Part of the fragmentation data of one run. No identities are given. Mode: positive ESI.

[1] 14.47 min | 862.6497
Mass  Relative intensity [%]
252.2664  9
256.2663  3
264.2685  100
265.2723  17
282.2785  14
283.2829  3
490.4981  3
502.4977  8
503.4995  3
504.5189  4
520.5104  30
521.5161  9
844.6198  4
845.6169  3

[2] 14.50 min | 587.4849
Mass  Relative intensity [%]
109.1022  60
121.0991  89
135.1147  64
145.0989  48
147.1156  60
149.1299  51
175.1488  60
215.1756  51
217.1925  64
261.2209  63
309.2438  100
335.2548  79
558.0195  63
569.4497  56

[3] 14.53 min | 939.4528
Mass  Relative intensity [%]
281.0248  4
309.2395  4
493.2766  12
494.2843  6
533.8231  4
771.3223  4
771.4008  5
771.4973  100
772.4980  48
773.5046  13

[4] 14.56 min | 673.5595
Mass  Relative intensity [%]
121.1011  8
145.1037  10
147.1142  7
184.0706  8
215.1833  8
245.1516  21
259.1713  8
309.2568  42
310.2604  9
319.2443  8
337.2526  33
355.2643  100
356.2637  20
357.2791  15

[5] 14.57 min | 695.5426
Mass  Relative intensity [%]
123.1166  75
190.8997  60
216.1021  54
280.2587  52
351.2220  56
356.2496  52
395.2589  62
404.1665  52
418.1388  49
518.4790  49
552.5262  100
553.5431  80
598.4894  49
693.4845  56

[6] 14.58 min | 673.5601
Mass  Relative intensity [%]
145.1011  8
149.1309  9
199.1464  6
215.1776  7
227.1421  10
245.1550  24
309.2576  50
310.2596  16
337.2538  47
338.2542  9
355.2627  100
356.2662  27
357.2727  11
373.2768  6

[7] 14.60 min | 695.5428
Mass  Relative intensity [%]
109.1010  59
118.0772  52
319.2289  67
338.2301  64
395.2620  67
552.5326  100
637.4639  48
692.4966  52
693.4885  77

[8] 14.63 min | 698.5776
Mass  Relative intensity [%]
109.1031  3
184.0714  3
250.2545  4
256.2541  2
262.2525  100
263.2564  19
280.2646  13
281.2630  3
500.4920  3
518.4878  8
519.4944  3
680.5376  4
695.5050  5
696.5264  6

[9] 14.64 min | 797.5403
Mass  Relative intensity [%]
117.0733  4
184.0717  4
185.0446  6
187.1482  4
335.2595  13
336.2599  7
364.3273  4
386.3015  3
433.2486  5
519.2964  100
520.2979  34
631.4771  4
794.5588  6
795.5352  6

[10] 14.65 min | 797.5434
Mass  Relative intensity [%]
97.0285  3
127.0386  2
185.0414  3
203.0529  3
243.0868  3
261.2231  2
335.2589  6
336.2621  2
497.3179  4
519.2944  100
520.2963  23
521.2991  6

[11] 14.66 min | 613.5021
Mass  Relative intensity [%]
109.0997  39
133.0991  59
135.1167  42
145.1004  36
159.1148  35
161.1333  46
173.1318  50
187.1498  57
201.1628  31
259.2056  58
261.2216  78
335.2570  100
337.2743  39
595.4689  44

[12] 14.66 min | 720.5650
Mass  Relative intensity [%]
173.1240  62
184.0674  100
203.0543  61
263.2348  62
319.2580  57
596.4763  83
717.5107  68
718.5153  80

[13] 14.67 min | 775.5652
Mass  Relative intensity [%]
105.0692  6
109.1013  9
133.0991  7
149.1304  8
159.1175  9
259.2053  6
261.2209  21
313.2751  9
335.2584  100
336.2620  20
337.2675  9
369.2426  10
613.4749  20
614.4871  11

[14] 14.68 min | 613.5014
Mass  Relative intensity [%]
109.1002  41
133.0999  38
135.1152  43
145.0996  31
147.1148  37
159.1159  35
161.1314  35
163.1459  31
173.1315  39
259.2043  47
261.2195  55
335.2563  100
337.2723  44
595.4708  52

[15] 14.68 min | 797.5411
Mass  Relative intensity [%]
243.0842  2
261.2220  2
335.2593  8
336.2603  2
497.3079  5
519.2926  100
520.2958  30
521.3003  5

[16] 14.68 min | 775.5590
Mass  Relative intensity [%]
121.1014  10
135.1156  8
147.1163  8
159.1161  8
161.1301  7
173.1327  7
259.2059  13
261.2212  24
335.2573  100
336.2605  23
337.2724  8
369.2439  12
613.4804  16
614.4850  7

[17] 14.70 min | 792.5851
Mass  Relative intensity [%]
109.1004  5
121.0993  5
149.1301  6
161.1298  6
163.1466  8
173.1351  4
243.2097  6
259.2047  8
261.2241  19
335.2567  100
336.2637  22
337.2689  6
519.2928  11
595.4755  11

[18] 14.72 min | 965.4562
Mass  Relative intensity [%]
115.0583  3
117.0907  2
299.0571  2
519.2924  18
520.3007  3
797.4161  7
797.5184  100
798.5170  45
799.5190  18

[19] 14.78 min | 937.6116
Mass  Relative intensity [%]
157.1216  16
298.1973  20
519.2950  20
546.6645  18
659.3602  100
660.3645  66
661.3762  24
681.3439  55
682.3561  28
775.5177  16
776.5384  18
797.5204  73
798.5082  61
935.5641  19

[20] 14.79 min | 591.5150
Mass  Relative intensity [%]
91.0546  10
133.0976  11
135.1154  27
149.1330  15
163.1480  13
239.2414  10
243.2118  15
261.2213  56
262.2243  10
313.2734  100
314.2785  22
335.2616  62
336.2579  9
573.4800  9

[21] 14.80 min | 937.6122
Mass  Relative intensity [%]
313.2702  13
314.2845  10
335.2603  8
497.3053  11
659.2926  10
659.3572  89
660.3625  36
661.3653  14
681.3439  100
682.3538  27
683.3490  16
775.5301  27

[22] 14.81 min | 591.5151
Mass  Relative intensity [%]
95.0849  9
121.0999  11
135.1160  10
147.1152  9
173.1333  10
243.2081  11
261.2213  46
262.2245  14
313.2745  100
314.2790  19
317.2474  9
335.2582  61
336.2621  19
573.4895  13

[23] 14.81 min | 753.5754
Mass  Relative intensity [%]
173.1338  9
184.0710  9
261.2184  21
262.2242  7
313.2733  100
314.2757  23
335.2580  40
336.2620  14
342.2806  16
573.4896  12
709.3772  19
710.3909  14
711.3762  26
712.3838  12

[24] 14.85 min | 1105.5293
Mass  Relative intensity [%]
681.3344  5
682.3472  6
937.5818  100
938.5924  72
939.6014  15

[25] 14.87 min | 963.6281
Mass  Relative intensity [%]
347.0856  24
683.3655  100
683.5408  20
684.3776  45

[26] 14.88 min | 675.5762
Mass  Relative intensity [%]
147.1231  8
161.1342  8
163.1492  8
167.1034  6
215.1797  6
221.1539  6
247.1728  12
249.1885  6
261.1863  5
275.1975  8
339.2679  9
357.2794  100
358.2826  43
359.2842  6

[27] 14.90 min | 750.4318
Mass  Relative intensity [%]
184.0712  2
313.2737  5
335.2536  3
342.2428  2
342.2824  13
402.2699  2
693.3647  4
709.3785  100
710.3864  54
711.1163  3
711.3802  57
712.3895  8

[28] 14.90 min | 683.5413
Mass  Relative intensity [%]
121.0999  5
239.2367  5
401.2660  100
402.2035  7
402.2706  19
403.2787  16
430.2960  6
573.4919  17

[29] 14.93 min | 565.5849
Mass  Relative intensity [%]
95.0867  4
281.2912  11
282.2779  100
283.2830  21
284.2864  13
295.1620  4
299.3061  13
300.3066  4
309.3295  11
310.2549  7
310.3107  97
311.3133  27
327.3335  23
328.3374  9

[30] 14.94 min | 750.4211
Mass  Relative intensity [%]
342.2746  5
345.1686  3
401.2643  2
577.5169  2
631.4213  3
684.5278  3
693.3477  2
709.3813  100
710.2470  2
710.3786  47
711.2507  3
711.3762  57
712.3832  15
750.4141  3

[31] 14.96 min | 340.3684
Mass  Relative intensity [%]
88.0780  84
97.0661  56
97.0989  61
100.0742  72
100.1107  54
102.0891  100
109.1003  78
111.1171  52
121.1023  49
135.1172  62
136.1227  48
149.1311  65
181.1608  51
338.3452  54

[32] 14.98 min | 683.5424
Mass  Relative intensity [%]
111.1127  2
123.1178  2
169.0220  1
196.1140  1
299.2366  2
401.2661  100
402.2027  2
402.2698  25
403.2805  6
573.4863  3
575.4930  2

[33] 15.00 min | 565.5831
Mass  Relative intensity [%]
184.8887  2
281.2478  2
281.2928  12
282.2789  100
283.2837  18
284.2882  3
299.3055  19
300.3084  3
309.3275  15
310.3108  91
311.3153  19
312.3143  3
327.3360  15
328.3402  2

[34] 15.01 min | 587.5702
Mass  Relative intensity [%]
175.1139  16
184.8926  19
475.9908  29
558.0137  100
559.0153  19
586.0040  18
586.0481  42

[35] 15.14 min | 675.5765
Mass  Relative intensity [%]
149.1316  6
163.1489  6
195.1373  7
215.1786  11
247.1696  10
247.2416  8
261.1826  9
265.2523  10
275.1999  7
283.2625  5
321.2562  6
339.2669  12
357.2791  100
358.2825  24

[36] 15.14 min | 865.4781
Mass  Relative intensity [%]
323.2533  4
569.4646  3
697.3729  3
697.5360  100
698.4349  4
698.5370  41
699.5510  15
700.5319  4
751.4235  2

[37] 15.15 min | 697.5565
Mass  Relative intensity [%]
108.0865  12
109.1017  10
121.0968  9
159.1180  9
184.0713  12
190.9001  12
213.1624  8
215.1804  10
323.2581  100
324.1487  9
324.2619  9
358.2680  9
397.2711  21
401.2702  16

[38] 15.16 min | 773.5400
Mass  Relative intensity [%]
121.1039  14
135.1125  13
214.0466  10
219.2151  10
237.2185  12
311.2530  19
357.2801  10
413.1927  10
415.2910  18
495.2928  100
496.2999  42
519.2917  73
520.2983  21
521.3049  12

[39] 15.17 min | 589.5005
Mass  Relative intensity [%]
91.0553  19
95.0846  13
109.0992  11
135.1156  10
149.1313  18
173.1279  10
261.2161  24
262.2274  12
279.2312  10
311.2621  29
335.2530  16
336.2591  10
571.4683  16
587.5511  100

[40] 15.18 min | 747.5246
Mass  Relative intensity [%]
135.1174  4
184.0701  4
243.0861  5
293.2104  4
311.2613  4
339.2667  5
357.2775  15
491.2585  61
492.2625  17
497.3124  22
498.3068  13
693.3469  4
709.3784  100
710.3859  33

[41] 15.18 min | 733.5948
Mass  Relative intensity [%]
135.1153  10
149.1312  11
181.1218  8
189.1652  7
195.1394  19
205.1616  6
219.1783  6
221.1541  11
243.2150  6
339.2702  14
357.2758  100
358.2817  31
359.2922  39
360.2980  9

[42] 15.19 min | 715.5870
Mass  Relative intensity [%]
135.1160  11
149.1321  22
163.1500  15
181.1218  14
195.1356  13
203.1780  12
221.1491  12
249.1843  18
263.1965  15
324.2737  13
357.2779  100
358.2807  34
359.2947  77
360.2981  20

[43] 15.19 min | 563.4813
Mass  Relative intensity [%]
109.1000  11
135.1182  10
215.1795  15
233.1897  12
281.2947  10
282.2784  100
283.2807  11
299.3094  13
307.2266  21
309.3276  18
310.3104  78
311.3132  16
313.2730  32
327.3385  10

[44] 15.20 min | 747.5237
Mass  Relative intensity [%]
127.0381  6
185.0452  6
307.2261  4
308.2331  5
313.2778  5
357.2770  15
469.2768  7
491.2623  100
492.2636  30
493.2748  5
497.3091  55
498.3094  15
709.3791  80
710.3815  26

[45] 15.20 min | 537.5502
Mass  Relative intensity [%]
101.0605  1
248.2396  2
254.2482  2
256.2609  2
281.2949  13
282.2798  100
283.2818  21
284.2839  2
299.3043  16
300.3086  6
310.3244  1

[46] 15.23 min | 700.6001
Mass  Relative intensity [%]
111.1110  4
252.2669  17
256.2603  4
264.2672  100
265.2729  21
266.2871  4
282.2778  24
401.2657  4
502.4932  4
520.5005  12
521.5042  4
522.5081  5
575.5118  4
682.5649  5

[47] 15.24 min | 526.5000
Mass  Relative intensity [%]
224.2363  32
225.2404  3
236.2364  100
237.2384  16
254.2496  13
255.2549  5

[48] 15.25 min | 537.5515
Mass  Relative intensity [%]
281.2936  11
282.2788  100
283.2831  17
284.2839  3
299.3051  16
300.3084  3

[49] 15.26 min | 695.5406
Mass  Relative intensity [%]
119.0858  22
201.1612  8
321.2381  100
322.2467  13
339.2501  8
415.2114  6

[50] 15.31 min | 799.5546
Mass  Relative intensity [%]
117.0909  17
190.9013  15
217.1156  18
337.2738  14
496.3291  14
519.2904  100
520.2932  40
521.3075  53
522.3189  21
616.4971  16

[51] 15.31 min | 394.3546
Mass  Relative intensity [%]
97.0650  13
134.0955  100
322.2487  52
323.2658  15

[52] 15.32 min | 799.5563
Mass  Relative intensity [%]
123.1173  6
127.0406  5
175.1356  6
183.0665  9
184.0710  7
185.0381  10
337.2744  14
499.3382  5
519.2926  92
520.2916  31
521.3083  100
522.3158  31
631.4898  6
637.4815  5

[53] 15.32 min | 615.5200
Mass  Relative intensity [%]
95.0857  67
109.1012  55
135.1162  73
147.1156  59
175.1462  65
241.1931  54
243.2121  51
261.2214  72
263.2341  48
335.2550  94
337.2693  76
338.2759  48
523.4587  54
597.4877  100

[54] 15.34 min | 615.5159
Mass  Relative intensity [%]
105.0695  32
109.1005  31
121.0991  46
123.1159  41
133.1013  37
135.1137  52
147.1166  28
149.1341  42
163.1474  32
261.2216  46
335.2587  88
337.2733  100
338.2742  28
597.4861  49

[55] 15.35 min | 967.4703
Mass  Relative intensity [%]
519.2897  9
521.3008  9
799.5328  100
800.5353  63
801.5410  14
802.5473  4

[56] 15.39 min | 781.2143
Mass  Relative intensity [%]
86.0961  4
184.0730  100
185.0764  6
225.0393  3
239.1038  2
286.0054  2
299.0647  6
301.0572  2
303.0029  2
321.2366  2
355.0614  3
356.0694  3
357.0670  4
361.0277  5

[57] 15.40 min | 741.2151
Mass  Relative intensity [%]
149.0439  13
167.0534  36
225.0418  22
239.0942  34
281.0512  15
299.0631  100
300.0606  19
301.0602  8
344.9725  14
355.0694  11
359.0294  45
360.0299  17
415.0400  17
416.0405  8

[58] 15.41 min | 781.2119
Mass  Relative intensity [%]
184.0726  100
223.0642  10
225.0432  9
299.0626  17
301.0611  19
355.0711  35
356.0695  22
357.0695  36
358.0654  10
359.0277  17
360.0255  10
361.0268  16
372.1014  11
373.1018  13

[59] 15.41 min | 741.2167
Mass  Relative intensity [%]
149.0444  14
167.0551  47
225.0431  23
239.0952  39
281.0507  14
299.0626  100
300.0630  28
301.0604  11
344.9759  20
355.0710  15
359.0293  59
360.0302  13
415.0371  25
416.0387  10

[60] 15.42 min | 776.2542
Mass  Relative intensity [%]
167.0546  12
223.0635  35
225.0437  14
285.0096  25
299.0618  56
300.0622  14
355.0702  100
356.0713  28
357.0688  14
359.0293  44
360.0287  14
371.1017  26
373.0856  11
429.0896  19

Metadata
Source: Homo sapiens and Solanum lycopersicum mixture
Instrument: maXis
Extract: 70/30 methanol/water, SPE Oasis HLB
Material: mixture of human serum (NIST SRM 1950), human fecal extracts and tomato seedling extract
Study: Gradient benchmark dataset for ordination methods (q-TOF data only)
